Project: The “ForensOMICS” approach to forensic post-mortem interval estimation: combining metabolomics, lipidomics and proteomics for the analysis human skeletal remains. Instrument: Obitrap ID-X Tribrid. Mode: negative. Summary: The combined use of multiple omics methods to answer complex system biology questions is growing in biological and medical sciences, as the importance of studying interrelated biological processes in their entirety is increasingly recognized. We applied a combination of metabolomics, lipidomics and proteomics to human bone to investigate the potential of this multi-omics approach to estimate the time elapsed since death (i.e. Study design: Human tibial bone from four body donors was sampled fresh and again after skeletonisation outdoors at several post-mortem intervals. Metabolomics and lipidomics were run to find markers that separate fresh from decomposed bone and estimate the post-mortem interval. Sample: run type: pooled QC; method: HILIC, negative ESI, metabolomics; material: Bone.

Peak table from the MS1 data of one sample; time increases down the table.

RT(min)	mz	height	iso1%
4.92	805.528	4.9e4	44
4.92	735.528	4.8e4	48
4.93	737.542	2.5e5	52
4.93	505.330	6.7e4	45
4.94	753.527	2.3e5	68
4.94	877.533	8.5e4	53
4.94	780.547	7.0e4	56
4.94	1111.666	7.0e4	72
4.95	396.289	2.1e5	28
4.95	1101.636	1.2e5	64
4.95	831.545	6.8e4	64
4.96	792.604	6.0e4	26
4.96	637.430	5.7e4	41
4.99	1089.665	7.2e4	58
5.00	791.601	1.0e5	-
5.00	643.476	5.5e4	-
5.00	824.561	4.7e4	74
5.01	1093.668	2.0e5	103
5.01	653.506	1.4e5	43
5.01	1103.697	9.1e4	77
5.01	1063.645	6.9e4	66
5.01	719.484	6.5e4	50
5.02	1077.681	1.6e5	-
5.02	553.481	6.5e4	53
5.02	1191.658	5.0e4	-
5.05	821.611	2.1e5	63
5.05	1078.685	1.2e5	26
5.05	609.450	5.1e4	55
5.07	761.543	5.1e4	-
5.10	523.362	1.3e5	38
5.13	621.471	7.6e4	-
5.13	647.484	7.5e4	-
5.15	790.566	5.3e4	72
5.16	980.707	5.5e4	-
5.18	845.559	2.2e5	-
5.18	865.533	1.9e5	67
5.18	819.543	1.5e5	57
5.18	816.582	1.2e5	-
5.18	411.382	5.0e4	-
5.18	795.564	1.3e5	26
5.18	465.429	1.1e5	-
5.18	731.564	7.7e4	43
5.18	1141.668	5.6e4	90
5.20	992.189	1.0e5	-
5.20	991.188	1.0e5	-
5.21	770.545	1.4e5	-
5.21	1115.652	1.1e5	-
5.21	846.562	1.1e5	-
5.21	945.198	1.0e5	92
5.21	1125.680	9.6e4	72
5.21	1117.653	6.6e4	54
5.21	916.223	6.0e4	93
5.22	817.585	6.0e4	41
5.23	993.188	1.0e5	61
5.23	873.604	5.2e4	66
5.23	1116.655	7.6e4	-
5.23	566.477	6.6e4	44
5.23	889.661	5.7e4	-
5.28	1049.718	1.7e5	78
5.28	1039.690	1.1e5	86
5.30	505.330	9.1e4	42
5.31	1023.705	2.0e5	59
5.31	491.445	1.5e5	34
5.31	1013.675	1.4e5	60
5.31	459.325	1.4e5	32
5.31	1077.661	1.1e5	68
5.31	553.481	8.0e4	29
5.31	1108.686	5.8e4	61
5.33	1081.668	2.0e5	58
5.33	1091.695	9.9e4	61
5.33	659.507	5.5e4	-
5.34	787.519	2.2e5	46
5.34	855.506	1.1e5	47
5.35	923.493	6.2e4	44
5.36	873.667	1.1e5	64
5.37	803.599	2.0e5	50
5.37	1083.669	1.0e5	44
5.37	1179.732	8.8e4	63
5.37	611.398	8.5e4	33
5.37	365.341	6.6e4	-
5.37	993.680	4.8e4	-
5.39	647.484	1.1e5	40
5.39	715.472	5.2e4	-
5.40	659.464	8.3e4	-
5.41	881.554	4.7e4	-
5.42	621.435	8.6e4	46
5.42	1085.914	7.4e4	92
5.42	1111.930	4.7e4	63
5.44	830.598	2.3e5	53
5.44	833.559	1.7e5	50
5.44	809.484	5.9e4	60
5.44	1189.751	5.1e4	86
5.45	804.584	9.5e4	63
5.45	745.579	9.3e4	-
5.46	651.481	9.0e4	42
5.47	746.584	5.0e4	-
5.48	712.498	1.9e5	40
5.48	813.535	1.9e5	51
5.48	685.479	1.7e5	-
5.48	881.521	8.5e4	46
5.48	1129.668	7.7e4	71
5.48	622.467	7.6e4	-
5.48	561.453	7.2e4	-
5.48	1028.229	7.0e4	81
5.48	835.613	6.6e4	-
5.48	1139.696	5.9e4	-
5.48	1191.765	5.9e4	81
5.51	1027.228	7.9e4	-
5.51	693.530	5.2e4	50
5.51	628.495	4.9e4	-
5.52	653.497	2.1e5	43
5.52	1103.226	8.7e4	103
5.52	1131.669	5.5e4	45
5.53	643.469	5.5e4	-
5.54	789.586	2.0e5	52
5.54	749.544	6.7e4	50
5.54	774.532	5.5e4	31
5.55	497.261	2.5e5	38
5.55	446.375	1.3e5	34
5.55	804.603	7.4e4	-
5.55	773.531	6.7e4	-
5.55	975.672	6.1e4	-
5.55	523.277	5.1e4	-
5.56	517.298	6.6e4	-
5.56	564.425	6.0e4	36
5.57	467.445	6.2e4	-
5.58	531.440	1.4e5	37
5.60	639.530	5.3e4	45
5.60	807.573	4.6e4	-
5.61	817.604	1.5e5	51
5.61	1019.697	5.3e4	-
5.62	753.548	7.5e4	48
5.63	650.866	5.2e4	-
5.64	815.601	1.4e5	57
5.64	1095.681	5.9e4	75
5.64	1001.688	5.8e4	-
5.64	599.466	4.7e4	-
5.66	693.529	2.0e5	42
5.66	677.497	1.1e5	57
5.66	1077.661	5.4e4	63
5.67	523.362	2.1e5	34
5.67	543.436	9.2e4	36
5.67	668.472	6.4e4	-
5.67	640.423	5.7e4	37
5.67	513.333	5.0e4	-
5.68	526.446	1.8e5	32
5.68	568.456	1.1e5	-
5.68	705.528	8.1e4	58
5.68	779.564	7.1e4	65
5.68	558.427	6.1e4	53
5.68	730.327	5.5e4	-
5.69	516.417	8.8e4	32
5.69	582.878	8.8e4	-
5.69	585.446	5.2e4	36
5.69	1002.691	4.6e4	-
5.70	660.459	1.1e5	40
5.73	588.482	1.6e5	42
5.73	578.453	9.1e4	29
5.73	807.594	6.3e4	-
5.73	507.440	5.5e4	-
5.73	684.338	5.1e4	-
5.74	686.475	2.0e5	47
5.74	577.481	9.9e4	33
5.75	694.488	7.0e4	-
5.75	667.469	4.6e4	-
5.76	721.548	2.1e5	46
5.77	445.258	1.2e5	-
5.77	703.513	6.2e4	-
5.77	800.542	5.9e4	-
5.78	409.309	1.2e5	38
5.78	603.461	6.7e4	43
5.79	795.595	6.3e4	-
5.79	751.570	6.3e4	-
5.80	552.461	2.0e5	39
5.80	542.432	9.3e4	-
5.81	569.451	9.8e4	34
5.82	841.614	6.4e4	58
5.82	863.160	4.8e4	63
5.85	781.578	5.4e4	46
5.85	909.576	4.8e4	55
5.87	835.531	7.6e4	53
5.87	789.586	2.6e5	47
5.87	777.586	2.0e5	54
5.87	668.556	1.3e5	41
5.87	651.566	1.3e5	46
5.87	726.384	8.1e4	-
5.87	822.613	5.3e4	-
5.88	575.469	8.4e4	42
5.88	641.537	5.8e4	48
5.89	439.282	7.0e4	39
5.90	1107.683	8.1e4	93
5.91	807.595	1.0e5	51
5.91	805.580	5.8e4	61
5.92	801.535	2.0e5	47
5.92	885.546	1.7e5	52
5.92	1117.711	5.2e4	65
5.92	937.508	5.2e4	45
5.93	660.431	6.7e4	46
5.94	815.601	2.5e5	49
5.94	869.521	1.0e5	-
